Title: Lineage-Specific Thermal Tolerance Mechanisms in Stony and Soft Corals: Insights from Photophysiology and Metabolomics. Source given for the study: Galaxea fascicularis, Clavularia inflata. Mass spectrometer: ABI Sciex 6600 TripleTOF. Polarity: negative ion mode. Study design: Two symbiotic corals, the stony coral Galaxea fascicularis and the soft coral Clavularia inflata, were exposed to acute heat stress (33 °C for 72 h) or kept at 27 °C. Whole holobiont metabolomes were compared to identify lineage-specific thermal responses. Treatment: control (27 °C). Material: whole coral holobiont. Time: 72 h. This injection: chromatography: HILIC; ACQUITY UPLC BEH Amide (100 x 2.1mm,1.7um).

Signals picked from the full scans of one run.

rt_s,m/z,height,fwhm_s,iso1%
154,311.296,2.8e6,7,-
154,812.242,2.3e6,5,53
154,784.548,1.9e6,6,-
154,581.298,1.7e6,9,38
154,267.047,1.7e6,5,-
154,467.242,1.5e6,21,-
154,533.458,1.3e6,7,-
154,297.280,1.1e6,7,-
154,561.489,1.0e6,6,-
154,126.020,1.0e6,16,-
154,936.577,9.1e5,11,-
154,839.496,8.3e5,9,-
154,911.573,7.3e5,8,-
154,110.940,6.8e5,8,-
154,269.249,6.6e5,10,-
155,99.020,1.1e7,46,-
155,523.474,7.9e6,6,37
155,537.489,7.3e6,5,39
155,89.015,4.8e6,53,-
155,255.233,4.4e6,36,-
155,283.264,3.9e6,13,17
155,399.141,3.9e6,38,23
155,199.988,2.9e6,10,-
155,465.299,2.7e6,12,-
155,113.036,2.5e6,42,-
155,206.046,2.1e6,13,-
155,505.258,2.0e6,3,-
155,671.329,1.4e6,7,-
155,229.005,1.2e6,8,-
155,86.001,1.1e6,15,-
155,183.993,9.1e5,14,-
155,166.995,8.5e5,12,-
155,121.041,7.5e5,3,-
155,81.046,7.2e5,5,-
155,133.016,6.4e5,7,-
155,483.274,7.9e6,3,24
155,184.010,7.0e6,13,-
155,171.103,5.6e6,7,-
155,507.442,3.7e6,5,35
155,225.055,3.6e6,4,-
155,493.427,2.6e6,6,36
155,330.083,2.0e6,5,-
155,415.146,1.8e6,18,-
155,312.073,1.6e6,4,-
155,221.104,1.6e6,13,-
155,557.458,1.3e6,7,-
155,655.334,1.3e6,14,-
155,505.427,1.2e6,5,-
155,202.987,8.8e5,5,-
155,281.078,8.5e5,8,-
155,98.036,7.9e5,36,-
156,509.458,1.0e7,4,40
156,194.049,8.8e6,5,-
156,237.055,7.2e6,4,-
156,242.071,4.7e6,5,-
156,182.050,4.5e6,5,-
156,397.135,4.3e6,16,-
156,129.056,2.6e6,11,-
156,128.072,2.6e6,5,-
156,798.529,1.8e6,36,-
156,479.411,1.6e6,4,-
156,1009.589,1.5e6,3,55
156,245.043,1.3e6,3,-
156,1018.587,1.3e6,14,-
156,155.083,1.3e6,5,-
156,174.993,1.3e6,13,-
156,95.952,9.3e5,3,-
156,268.083,8.9e5,3,-
156,240.055,8.4e5,3,-
156,197.022,7.4e5,4,-
156,359.015,7.0e5,4,-
157,535.305,9.7e6,3,28
157,495.442,7.0e6,5,36
157,96.960,6.4e6,7,-
157,1001.567,1.1e6,18,-
157,681.349,1.1e6,16,-
157,467.411,9.8e5,7,-
157,141.031,7.4e5,6,-
157,321.171,6.2e5,13,-
157,699.360,6.7e6,16,46
157,983.575,3.5e6,4,50
157,601.270,1.0e6,3,-
157,987.603,1.0e6,3,-
157,1046.571,9.4e5,3,-
158,955.543,1.1e7,17,56
158,230.026,8.5e6,5,-
158,457.114,6.4e6,3,-
158,481.427,5.9e6,3,34
158,507.320,3.4e6,3,-
158,232.023,3.3e6,5,-
158,1017.578,2.6e6,17,-
158,1015.564,2.2e6,16,60
158,218.026,1.8e6,5,-
158,459.111,1.7e6,3,-
158,828.577,1.5e6,5,-
158,448.284,1.4e6,11,-
158,110.168,1.3e6,3,-
158,149.036,9.7e5,7,-
158,583.316,9.2e5,5,-
158,364.079,9.1e5,5,-
158,466.302,7.4e5,11,-
158,197.058,6.8e5,15,-
158,1019.549,1.3e7,3,59
158,596.428,2.5e6,3,-
158,830.584,1.7e6,10,-
158,110.280,1.7e6,3,-
158,878.569,1.6e6,6,60
158,178.978,1.5e6,7,-
158,194.956,1.3e6,5,-
158,116.973,7.0e5,3,-
158,750.341,6.3e5,5,-
159,1005.535,7.5e6,3,54
159,192.959,4.0e6,5,-
159,176.981,3.1e6,6,-
159,521.289,3.0e6,4,-
159,733.322,2.1e6,7,54
159,154.934,1.9e6,5,-
159,210.041,1.6e6,6,-
159,579.285,1.5e6,4,-
159,342.120,1.3e6,10,-
159,185.046,1.1e6,9,-
159,635.222,1.1e6,7,-
159,492.163,9.9e5,8,-
159,96.970,9.0e5,9,-
160,92.928,9.0e6,3,-
160,110.170,5.6e6,3,14
160,999.562,3.5e6,5,66
160,110.281,3.4e6,3,-
160,708.311,3.3e6,11,-
160,228.028,2.6e6,13,-
160,1051.484,2.2e6,3,-
160,107.502,1.9e6,5,-
160,1053.491,1.6e6,3,-
160,243.992,1.4e6,15,-
160,979.519,1.1e7,5,67
160,110.394,8.2e6,4,18
160,110.505,4.7e6,3,-
160,353.233,3.8e6,6,-
160,575.227,2.6e6,5,-
160,176.035,1.9e6,11,-
160,110.616,1.8e6,3,-
160,568.397,1.8e6,3,-
160,137.892,1.2e6,5,-
160,366.131,1.1e6,21,-
160,152.047,1.0e6,8,-
160,1011.528,1.0e6,14,-
160,217.030,8.7e5,27,-
160,689.335,8.0e5,11,-
160,333.207,7.9e5,12,-
160,183.042,7.8e5,17,-
160,181.000,7.2e5,17,-
161,613.244,1.0e7,4,28
161,486.250,7.4e6,4,-
161,367.212,2.5e6,8,-
161,665.185,2.4e6,3,-
161,577.269,1.5e6,3,-
161,831.588,1.3e6,8,63
161,300.066,1.2e6,5,-
161,365.197,1.1e6,7,-
161,107.725,1.1e6,5,-
161,238.012,1.1e6,9,-
161,193.000,1.0e6,10,-
161,107.836,9.4e5,4,-
161,231.028,8.5e5,9,-
161,238.073,7.3e5,11,-
161,183.007,6.9e5,11,-
162,222.018,8.0e6,19,-
162,103.015,5.4e6,3,-
162,549.228,4.6e6,5,38
162,107.279,4.5e6,4,27
162,367.115,4.1e6,16,26
162,649.207,3.0e6,3,-
162,107.391,2.8e6,3,-
162,270.109,2.7e6,5,-
162,243.099,2.4e6,4,-
162,384.070,2.3e6,7,-
162,651.206,2.2e6,3,47
162,132.900,1.7e6,5,-
162,629.212,1.6e6,3,-
162,210.078,1.5e6,6,-
162,165.989,1.5e6,12,-
162,155.046,1.1e6,7,-
162,162.049,1.1e6,6,-
162,86.001,8.6e5,5,-
162,707.307,9.8e6,9,-
162,705.290,7.4e6,8,39
162,525.090,5.3e6,3,40
162,297.013,4.8e6,5,-
162,107.615,4.4e6,3,-
162,709.302,3.8e6,9,42
162,553.269,3.4e6,4,34
162,107.727,2.7e6,4,-
162,955.515,2.1e6,3,-
162,206.023,2.0e6,21,-
162,687.337,1.8e6,11,-
162,657.140,1.7e6,9,50
162,107.838,1.4e6,3,-
162,218.031,1.4e6,6,-
162,299.010,1.4e6,5,-
162,353.099,1.3e6,5,-
162,577.243,1.2e6,7,-
162,261.037,1.1e6,3,-
162,208.020,8.3e5,9,-
162,577.483,7.1e5,3,-
163,481.257,1.1e7,3,22
163,71.463,2.7e6,4,-
163,1009.525,2.3e6,14,58
163,439.138,1.9e6,5,-
163,953.508,1.5e6,5,-
163,71.574,1.3e6,3,-
163,681.289,1.2e6,7,-
163,515.302,9.5e5,3,-
163,161.995,9.2e5,15,-
164,497.325,5.9e6,3,34
164,951.576,5.7e6,3,50
164,941.502,4.4e6,3,57
164,627.285,3.8e6,3,39
164,1007.514,2.2e6,10,-
164,551.468,1.4e6,5,-
164,549.453,1.2e6,5,-
164,204.825,9.8e5,8,-
164,197.808,5.0e6,4,-
164,195.811,3.9e6,3,-
164,925.563,3.0e6,4,49
164,403.262,1.6e6,7,-
164,110.899,1.4e6,16,-
164,311.296,1.1e6,7,-
164,630.415,9.5e5,5,-
164,78.919,9.3e5,11,-
164,537.453,8.8e5,6,-
164,984.517,8.8e5,12,-
165,155.911,4.9e6,16,-
165,157.908,4.0e6,18,-
165,923.551,3.6e6,5,45
165,483.309,2.9e6,5,25
165,108.902,2.0e6,15,-
165,921.534,1.8e6,5,54
165,168.914,1.7e6,15,-
165,919.519,1.3e6,3,-
165,170.024,1.1e6,2,-
166,246.021,1.1e7,9,8
166,87.009,7.5e6,6,-
166,148.864,4.8e6,19,-
166,96.922,4.1e6,15,-
166,124.991,3.9e6,17,-
166,1025.522,2.2e6,7,61
166,1023.509,1.7e6,6,54
166,982.503,7.7e5,7,-
166,523.437,7.4e5,7,-
166,469.294,5.1e6,3,22
166,340.115,1.2e6,3,-
166,710.453,1.0e6,5,-
166,166.051,1.0e6,15,-
166,212.112,8.2e5,5,-
166,161.010,7.2e5,19,-
166,265.058,6.7e5,8,-
167,660.461,1.0e6,6,-
167,445.149,8.1e5,3,-
167,327.218,7.1e5,9,-
168,997.491,9.7e5,4,48
168,363.983,6.4e5,3,-
168,593.255,2.5e6,3,-
168,999.506,1.3e6,7,64
168,466.149,9.1e5,5,-
168,150.861,8.0e5,20,-
169,243.062,8.4e6,9,11
169,91.030,6.5e6,19,-
169,417.152,4.7e6,3,-
169,511.075,2.6e6,3,-
169,371.110,2.5e6,16,-
169,513.072,2.0e6,3,-
169,613.230,1.9e6,3,-
169,257.078,1.2e6,3,-
169,615.230,9.7e5,3,-
169,303.233,8.6e5,10,-
169,325.202,6.7e5,13,-
169,391.262,6.3e5,5,-
170,360.095,1.3e6,3,-
170,120.009,1.6e6,13,-
170,574.181,8.9e5,20,-
170,265.146,7.9e5,5,-
170,553.270,7.9e5,3,-
170,647.526,7.3e5,7,-
170,227.075,6.5e5,22,-
171,144.870,1.3e7,11,-
171,673.172,1.6e6,4,65
172,194.046,3.0e6,3,-
172,716.177,1.3e6,4,51
172,166.015,1.1e6,7,-
172,284.078,9.2e5,7,-
172,200.057,7.0e5,13,-
172,619.494,6.2e5,3,-
172,527.254,4.5e6,3,46
172,270.110,1.5e6,3,-
172,243.099,8.7e5,3,-
173,678.415,1.2e7,3,41
173,186.041,9.6e6,23,9
173,75.009,7.3e6,17,-
173,409.311,2.8e6,3,32
173,589.363,1.7e6,4,-
173,255.233,1.6e6,3,-
173,369.228,8.2e5,17,-
173,502.245,8.2e5,26,-
173,281.162,7.5e5,9,-
173,449.133,7.1e5,13,-
173,985.523,7.0e5,11,-
173,702.349,6.2e5,8,-
174,177.041,1.1e7,5,6
174,628.422,8.3e6,3,41
174,129.893,6.9e6,26,-
174,171.008,6.0e6,5,-
174,658.172,4.9e6,5,51
174,84.009,3.8e6,5,-
174,136.028,2.7e6,5,-
174,215.033,2.4e6,27,-
174,173.005,2.3e6,4,-
174,722.319,1.9e6,8,23
174,453.334,1.6e6,3,-
174,720.301,1.3e6,7,-
174,515.302,1.0e6,3,-
174,228.954,7.7e5,3,-
174,486.250,6.4e6,10,-
174,360.039,4.1e6,3,-
174,204.051,4.1e6,5,-
174,213.017,3.7e6,13,-
174,219.081,1.5e6,5,-
174,215.014,1.3e6,7,-
174,521.147,1.1e6,3,-
174,238.036,1.0e6,21,-
175,980.014,1.0e6,17,-
175,1054.013,9.1e5,5,-
175,839.004,8.1e5,19,76
175,86.001,7.4e5,15,-
176,945.011,1.0e6,15,-
176,544.224,8.4e5,3,-
176,542.226,7.8e5,4,-
176,253.029,4.8e6,4,17
176,144.970,1.1e6,22,-
176,462.990,1.0e6,17,-
176,297.019,8.5e5,4,-
177,173.009,3.5e6,7,-
177,345.130,2.7e6,5,-
177,115.004,1.3e6,9,-
177,229.083,8.3e5,3,-
177,256.094,6.8e5,4,-
178,129.019,1.1e7,8,5
178,85.029,2.7e6,5,-
178,378.943,1.8e6,4,-
178,117.021,1.2e6,3,-
178,147.030,9.9e5,3,-
178,979.349,8.1e5,18,-
178,315.139,7.5e5,4,-
178,389.210,2.9e6,3,-
178,424.931,2.3e6,4,-
178,376.945,1.5e6,5,-
178,309.207,1.3e6,3,-
178,411.179,9.2e5,3,-
178,391.207,8.8e5,3,-
178,181.062,8.1e5,14,-
178,695.335,8.0e5,17,-
179,140.976,3.3e6,23,-
179,195.976,3.2e6,23,-
179,89.970,1.5e6,22,-
179,359.146,1.4e6,3,-
179,1052.016,9.2e5,23,-
179,499.657,9.1e5,18,-
179,354.986,6.3e5,17,-
180,659.158,2.3e6,3,62
180,838.007,1.5e6,15,53
180,946.510,8.6e5,10,-
180,365.197,7.0e5,7,-
180,1052.682,6.4e5,9,-
180,486.250,7.1e6,4,28
180,528.260,1.8e6,3,-
180,657.140,1.6e6,4,39
180,308.089,1.3e6,5,-
180,691.300,1.2e6,7,-
180,582.379,1.2e6,7,-
180,836.010,1.2e6,15,-
180,435.117,9.9e5,8,-
180,470.255,9.2e5,21,-
181,620.380,3.2e6,3,34
181,193.979,2.6e6,21,-
181,283.243,2.6e6,3,-
181,138.020,2.5e6,3,-
181,654.295,2.5e6,4,34
181,165.031,1.8e6,3,-
181,508.377,1.8e6,4,-
181,603.365,1.4e6,3,-
181,632.313,1.4e6,3,-
181,692.257,1.3e6,4,-
181,302.066,1.3e6,9,-
181,558.370,1.2e6,3,-
181,390.050,1.2e6,3,-
181,328.484,1.1e6,15,-
181,136.863,1.0e6,12,-
181,1050.020,9.2e5,19,54
181,542.339,9.2e5,3,-
181,658.242,8.8e5,6,-
181,198.954,7.6e5,19,-
